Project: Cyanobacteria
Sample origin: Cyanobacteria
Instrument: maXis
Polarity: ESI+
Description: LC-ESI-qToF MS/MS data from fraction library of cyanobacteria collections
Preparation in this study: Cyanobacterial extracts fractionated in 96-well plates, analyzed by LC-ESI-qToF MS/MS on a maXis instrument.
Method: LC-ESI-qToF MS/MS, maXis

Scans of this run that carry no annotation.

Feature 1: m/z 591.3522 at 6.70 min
strong (>30%): 591.3504
medium (5-30%): 588.3657 589.3723
weak (<5%): 196.1495 270.3190 343.2220 357.2420 385.2336 403.2482 445.2598 469.3286 470.3273 487.3464 507.2466 529.3464 547.3547 556.3122 589.1036

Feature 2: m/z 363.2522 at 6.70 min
strong (>30%): 363.2507
medium (5-30%): 163.1541 173.1031 191.1371 205.0643 234.1470 257.0867 257.9522 264.0899 281.0579 296.1622 301.7986 317.2163 322.1443 332.1907 340.6918 344.2088 361.2349

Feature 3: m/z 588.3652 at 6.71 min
strong (>30%): 210.1453 227.0892 228.1556 262.1498 319.1953 385.2372 403.2433 410.0707 428.2413 461.3044 470.3407 507.2603 520.3479 529.3491 547.3584 585.3420 586.3300 586.3776

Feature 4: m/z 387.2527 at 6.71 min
strong (>30%): 387.2510
medium (5-30%): 86.9178 131.0905 137.0304 137.0583 209.0648 266.1800 279.2259 283.0532 307.2299 309.1916 327.1571 335.1970 345.1214 361.1715 367.1605 385.1799 385.2894

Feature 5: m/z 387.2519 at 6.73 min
strong (>30%): 387.2514
medium (5-30%): 105.0737 109.1009 152.1438 166.0929 245.8493 257.1329 257.1599 270.1163 333.1594 334.2027 341.2023 341.7061 343.1792 352.7155 385.1739 385.2268 385.2617

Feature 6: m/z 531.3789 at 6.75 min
strong (>30%): 404.2768 405.2810 531.3753
medium (5-30%): 278.2079 279.2024
weak (<5%): 137.1305 138.0689 158.9616 233.0248 257.1503 273.0187 290.1243 383.1596 397.2759 493.9926 508.0775 521.1967 525.2618

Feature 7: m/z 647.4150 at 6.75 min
strong (>30%): 647.4108
weak (<5%): 132.0400 165.0967 202.0460 203.0571 207.0983 364.1956 392.0534 459.3691 467.3548 468.3476 468.8136 474.7138 501.9016 513.3529 605.3611 630.3123 645.4001

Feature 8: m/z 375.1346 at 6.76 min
strong (>30%): 265.1777 293.2101
medium (5-30%): 99.0786 158.9967 162.0929 207.1739 225.1825 226.1918 243.2000 245.1291 266.1786 271.2242 294.2096 295.2115 332.1918 372.2954 373.1346 375.1318

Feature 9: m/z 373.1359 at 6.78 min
strong (>30%): 293.2094
medium (5-30%): 129.0704 197.1289 220.0802 225.1855 231.1740 247.1274 258.1759 265.1772 266.1833 269.1884 271.2260 276.1384 294.2144 295.2142 317.6989 338.0997 345.2285

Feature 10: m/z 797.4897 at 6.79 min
strong (>30%): 571.3468 572.3529 797.4839
medium (5-30%): 127.0369 165.1618 232.1448 234.1107 262.2177 320.0759 346.1202 371.2570 404.2092 405.2650 423.2316 570.3346 626.4098 663.9022 693.4476

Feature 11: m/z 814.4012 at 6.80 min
strong (>30%): 814.3979
medium (5-30%): 330.2032 444.2727 446.2836 447.2868 592.3245 594.3375 595.3352 666.3471 667.3481 812.4501
weak (<5%): 245.0685 332.2170 346.1791 445.2733 446.3425 552.2788 593.3217

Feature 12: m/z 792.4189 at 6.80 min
strong (>30%): 570.3412 571.3456
medium (5-30%): 127.0374 165.1649 193.1614 262.2130 263.2200 378.1899 572.3434 588.3483 774.4146
weak (<5%): 379.1927 451.1822 789.3408 790.3447

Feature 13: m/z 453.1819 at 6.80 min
strong (>30%): 371.2554 372.2596 453.1780
medium (5-30%): 373.2627 396.2740 451.1844
weak (<5%): 293.2195

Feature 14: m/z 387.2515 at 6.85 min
strong (>30%): 325.2122 385.2932 387.2495
medium (5-30%): 256.1396 269.1472 313.1881 326.2180 385.1765 385.2375 385.3452
weak (<5%): 116.9907 135.0804 137.9753 159.1121 161.0560 273.1423 332.3316 343.1533

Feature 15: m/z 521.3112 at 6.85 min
strong (>30%): 521.3085
medium (5-30%): 104.1079 132.1063 193.1285 331.1949 387.2411 399.2878 417.2993 428.8670 459.3088 460.3078 476.1760 477.3175 478.3279 480.3148 518.4061 519.3277 519.4114

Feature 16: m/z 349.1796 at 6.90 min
strong (>30%): 349.1792
medium (5-30%): 150.1304 183.1041 193.1204 211.0290 215.0432 250.2185 265.1483 267.2069 291.1423 292.1925 303.1921 306.1599 322.1657 332.3029 342.6930 347.1355 347.2513

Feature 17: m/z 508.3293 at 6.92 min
strong (>30%): 508.3260
medium (5-30%): 96.0885 135.0757 147.1146 151.1121 171.0641 205.1233 213.1735 267.2161 302.1600 321.6690 340.1223 358.1857 431.2800 436.2425 469.2863 470.3128 497.2931

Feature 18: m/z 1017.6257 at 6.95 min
strong (>30%): 492.2949 548.3182
medium (5-30%): 493.2960 494.2970 549.3201 550.3044

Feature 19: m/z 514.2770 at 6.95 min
strong (>30%): 328.1852 514.2734
medium (5-30%): 266.2106 322.1720 329.1899 340.1736 341.1818 346.1985 369.2358 430.2633 442.2502 443.2592 470.3114 508.2553 508.2888 508.3246 512.1849
weak (<5%): 131.0995

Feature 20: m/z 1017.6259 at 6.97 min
strong (>30%): 492.2918 548.3198 549.3243
medium (5-30%): 380.1655 442.2510 458.2181 493.2987 494.2980 514.2756 530.2366 550.3010 551.2964
weak (<5%): 478.2609 546.2706

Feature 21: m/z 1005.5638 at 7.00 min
strong (>30%): 442.2528 514.2737 515.2814 861.5204 933.5364 1005.5567
medium (5-30%): 328.1843 329.1891 443.2603 492.2892 627.4258 634.3962 747.4477 819.4760 820.5365 862.5212 863.5151 934.5419

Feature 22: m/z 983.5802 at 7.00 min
strong (>30%): 442.2536 514.2746 983.5793
medium (5-30%): 328.1867 443.2570 492.2942 515.2780 516.2736
weak (<5%): 329.1870 444.2599 493.3003

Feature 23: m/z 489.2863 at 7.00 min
strong (>30%): 306.2040 420.2719
medium (5-30%): 421.2760 470.3126
weak (<5%): 288.1935 489.2850

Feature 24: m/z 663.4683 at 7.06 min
strong (>30%): 663.4611
medium (5-30%): 130.0966 158.9692 173.0978 183.0826 189.0271 189.1229 192.9406 197.0199 200.8682 283.1267 284.0919 305.1648 317.2081 537.6719 603.2382 628.8278 638.2748

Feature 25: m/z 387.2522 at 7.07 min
strong (>30%): 387.2519
medium (5-30%): 123.1176 127.0504 146.9990 155.0736 174.0339 228.2078 229.1678 299.0942 321.2389 323.6892 324.3197 353.7219 366.2687 368.8632 384.2242 385.2372 385.2903

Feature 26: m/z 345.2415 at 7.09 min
strong (>30%): 345.2412
medium (5-30%): 329.2469 343.2203
weak (<5%): 111.1169 133.1010 143.0328 173.1005 263.2399 297.1836 301.2126 310.1529 317.1949 323.1773 324.7068 327.2230 329.1795 342.3734 343.3776

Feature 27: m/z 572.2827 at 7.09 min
strong (>30%): 368.2176 428.2365 500.2589 572.2797
medium (5-30%): 129.1089 192.0626 330.2016 346.2318 350.3166 369.2221 375.6823 413.3792 424.6617 429.2334 440.2295 444.2777 492.1501 547.2944

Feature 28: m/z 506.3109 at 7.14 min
strong (>30%): 406.2585 506.3107
medium (5-30%): 104.1011 137.0958 193.1622 225.1830 251.0601 274.1709 292.1886 346.2848 392.2411 393.2413 405.1134 407.2568 408.2598 427.2873 490.6951 504.3935

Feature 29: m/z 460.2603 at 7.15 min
strong (>30%): 445.3694 460.2599
medium (5-30%): 121.1056 124.9752 158.1075 187.1497 191.1016 201.1282 253.9949 332.1849 341.2104 342.2122 366.2159 370.7239 379.2284 457.3119 458.2788 458.3070

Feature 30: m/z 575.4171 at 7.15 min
strong (>30%): 575.4123
medium (5-30%): 145.1040 169.1024 183.0048 269.2313 277.1749 278.1863 385.2357 412.2059 413.4068 414.3886 472.1730 482.3860 498.3556 556.3289 557.3397 572.2825 572.3484

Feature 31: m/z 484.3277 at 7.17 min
strong (>30%): 252.1971 484.3254
medium (5-30%): 224.2007 225.2151 233.1124 238.1800 253.2017 309.2252 325.2165 330.1917 331.1928 332.2005 341.1987 352.2530 469.3123 472.3241 482.2930 482.7949

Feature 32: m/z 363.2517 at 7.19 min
strong (>30%): 363.2508
medium (5-30%): 193.0849 361.2337
weak (<5%): 95.0885 179.2042 187.1493 226.9463 272.2137 286.3129 293.1949 300.1309 302.2099 307.0867 312.1818 324.6955 329.2408 333.1631 354.2721

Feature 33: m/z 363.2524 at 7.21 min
strong (>30%): 363.2505
medium (5-30%): 361.2375
weak (<5%): 193.1340 199.1131 222.7628 226.9496 234.0831 235.0920 235.1225 280.9274 300.1686 301.1071 304.1537 310.1841 325.2840 342.7036 343.7101 361.1705

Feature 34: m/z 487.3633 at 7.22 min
strong (>30%): 487.3621
medium (5-30%): 201.1954 223.8870 250.0861 275.1898 306.2048 315.2447 320.1895 341.1654 344.2052 348.0292 365.1341 420.2967 421.3459 425.3423 454.6933 473.2794 485.3307

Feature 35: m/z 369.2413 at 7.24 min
strong (>30%): 369.2397
medium (5-30%): 261.2544 283.1632 291.1667 327.0900 367.2271
weak (<5%): 95.0496 105.0716 121.1009 146.0977 163.1513 165.0480 173.0976 251.1635 311.1604 317.1839 329.0879 340.1809

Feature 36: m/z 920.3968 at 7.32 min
strong (>30%): 920.3959
medium (5-30%): 163.1518 173.0641 272.0731 329.1909 409.1973 420.1877 469.3449 470.3197 480.3073 545.9460 553.1164 790.9913 819.3400 857.3248 875.1715 902.3790 902.4208

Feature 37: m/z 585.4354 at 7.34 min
strong (>30%): 585.4356
weak (<5%): 143.0902 174.1339 207.1274 240.1481 290.2606 294.2206 311.7080 329.2451 362.6827 382.8918 388.2571 440.3266 469.1423 485.7395 496.3142 521.1161 572.9343

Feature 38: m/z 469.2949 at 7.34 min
strong (>30%): 469.2937
medium (5-30%): 155.0331 156.1294 238.2146 266.2143 302.1624 303.1537 387.2504 437.2650
weak (<5%): 119.0818 145.0777 145.0992 163.1543 195.0893 273.1476 361.2288 430.5017 466.5411

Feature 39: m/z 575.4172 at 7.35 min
strong (>30%): 575.4139
medium (5-30%): 119.0861 167.0282 173.0798 209.1601 233.1682 252.1429 276.2348 312.1669 328.7145 341.2840 345.2328 397.3509 413.3853 444.2718 521.7433 531.2687 534.7605

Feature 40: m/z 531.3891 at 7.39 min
strong (>30%): 531.3862
medium (5-30%): 95.0886 173.1398 181.1222 217.1964 255.1312 260.1141 302.1194 335.6926 374.2604 420.6563 462.3087 468.2893 469.2879 471.2733 499.2883 529.3082 529.3470

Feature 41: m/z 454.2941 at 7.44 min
strong (>30%): 454.2910
medium (5-30%): 59.0610 125.1015 143.0714 155.1034 187.1162 215.1010 265.1866 308.8951 341.1979 344.2595 372.2639 383.7629 387.2614 389.2559 407.2196 415.3171 437.2733

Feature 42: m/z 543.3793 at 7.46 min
strong (>30%): 543.3752
medium (5-30%): 481.3378 511.3492 513.3609
weak (<5%): 123.0666 176.0662 176.1111 186.0508 300.1649 416.2808 477.2966 480.3349 480.4801 482.3238 512.3519 514.3625 515.3759 540.8644

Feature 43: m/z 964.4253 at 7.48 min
strong (>30%): 964.4189
medium (5-30%): 347.2017 353.2056 392.1680 648.4260 652.3644 748.3224 835.3668 840.4337 902.4464 903.4401 904.3935 936.3970 936.4391 937.4380 938.4211 951.0328 962.4332

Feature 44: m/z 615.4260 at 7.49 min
strong (>30%): 319.2245 615.4232
medium (5-30%): 320.2289
weak (<5%): 321.2574

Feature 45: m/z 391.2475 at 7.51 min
strong (>30%): 262.1768 391.2445
medium (5-30%): 128.9530 135.1130 147.1197 157.0905 159.1224 187.1523 192.1345 193.0984 250.1821 263.1794 320.2364 363.2169 367.6756 372.3036 374.3112 389.2651

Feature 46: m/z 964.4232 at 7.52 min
strong (>30%): 964.4208
medium (5-30%): 131.0860 243.1115 259.2132 281.2048 294.9410 336.3130 394.1491 434.1674 439.1660 567.3314 593.2652 695.2458 740.3307 890.4141 893.4474 902.4447 936.4308

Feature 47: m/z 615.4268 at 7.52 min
strong (>30%): 319.2248 320.2284
medium (5-30%): 321.2264 615.4250

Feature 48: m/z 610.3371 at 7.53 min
strong (>30%): 610.3340
medium (5-30%): 176.0680 194.0804 308.1472 309.1477 319.2267 330.2028 331.2073 348.2169 400.1740 444.2729 444.3437 445.2733 456.1992 457.2129 462.2795 463.2831 464.2870

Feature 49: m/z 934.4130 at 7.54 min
strong (>30%): 934.4087
medium (5-30%): 353.2128 916.3909
weak (<5%): 361.2431 370.2078 405.2768 465.2913 476.3021 577.1755 601.3987 641.2495 659.2736 672.3173 734.3372 746.9179 848.3293 872.4151 932.5273

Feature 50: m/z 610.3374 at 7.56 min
strong (>30%): 610.3340
medium (5-30%): 194.0791 308.1469 330.2037 348.2109 400.1703 444.2710 456.1985 457.2004 462.2818
weak (<5%): 176.0670 252.1192 309.1492 310.1522 331.2090 445.2724 463.2845 592.3229

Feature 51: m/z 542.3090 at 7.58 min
strong (>30%): 314.1703 428.2386 542.3102
medium (5-30%): 315.1720 429.2391

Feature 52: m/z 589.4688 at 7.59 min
strong (>30%): 570.3422 571.3438
medium (5-30%): 131.0494 165.1619 267.1649 359.2412 362.2956 378.1949 380.3018 572.3469
weak (<5%): 119.0880 182.1197 243.2166 247.0584 286.3099 360.2150 371.3744 473.3835

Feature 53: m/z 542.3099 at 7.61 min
strong (>30%): 314.1709 428.2394 542.3071
medium (5-30%): 315.1738 429.2409

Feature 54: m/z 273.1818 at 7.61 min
strong (>30%): 212.2098 229.2177 230.2211 273.1795
medium (5-30%): 113.1335 117.0920 145.1037 159.1423 167.1101 171.0381 211.2043 217.1172 247.2254 250.2657 253.1293 271.2460 271.2886 271.3246

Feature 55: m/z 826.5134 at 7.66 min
strong (>30%): 434.2887 826.5120
medium (5-30%): 336.0720 366.1864 369.2379 371.2545 406.1898 406.2513 419.2698 435.2870 459.3056 462.2703 471.2907 515.2634 516.2709 630.3377 631.3423 632.3447

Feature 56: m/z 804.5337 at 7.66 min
strong (>30%): 243.1700 434.2893 804.5330
medium (5-30%): 198.0998 213.1559 281.1297 312.2565 313.2574 366.1841 374.2726 435.2934 439.3511 450.3209 454.2867 477.3244 493.2924 525.3809 802.5547

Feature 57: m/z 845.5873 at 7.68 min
strong (>30%): 434.2874
medium (5-30%): 374.2667 435.2910 436.2919 845.5842
weak (<5%): 375.2664 615.4194

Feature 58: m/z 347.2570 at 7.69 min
strong (>30%): 347.2558
medium (5-30%): 125.0974 126.0095 129.0704 131.0837 132.0996 187.1495 191.1041 204.1478 205.1755 245.2352 251.1954 265.9949 267.1588 280.1785 325.7010 345.1621 345.2406

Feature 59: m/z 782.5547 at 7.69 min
strong (>30%): 434.2878 435.2910
medium (5-30%): 193.1509 352.2863 362.9236 374.2687 433.2140 436.2950
weak (<5%): 107.0866 140.0756 402.1303 421.2770 435.2032 465.3432 487.1346 532.9343 552.0350 735.4057

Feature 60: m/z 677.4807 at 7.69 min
strong (>30%): 677.4791
medium (5-30%): 207.0927 313.2766 319.2275 329.1652 343.2495 347.2580 371.2509 375.2597 387.3042 393.0750 403.1476 434.2871 599.8657 600.4384 660.4662 673.3967 675.5312
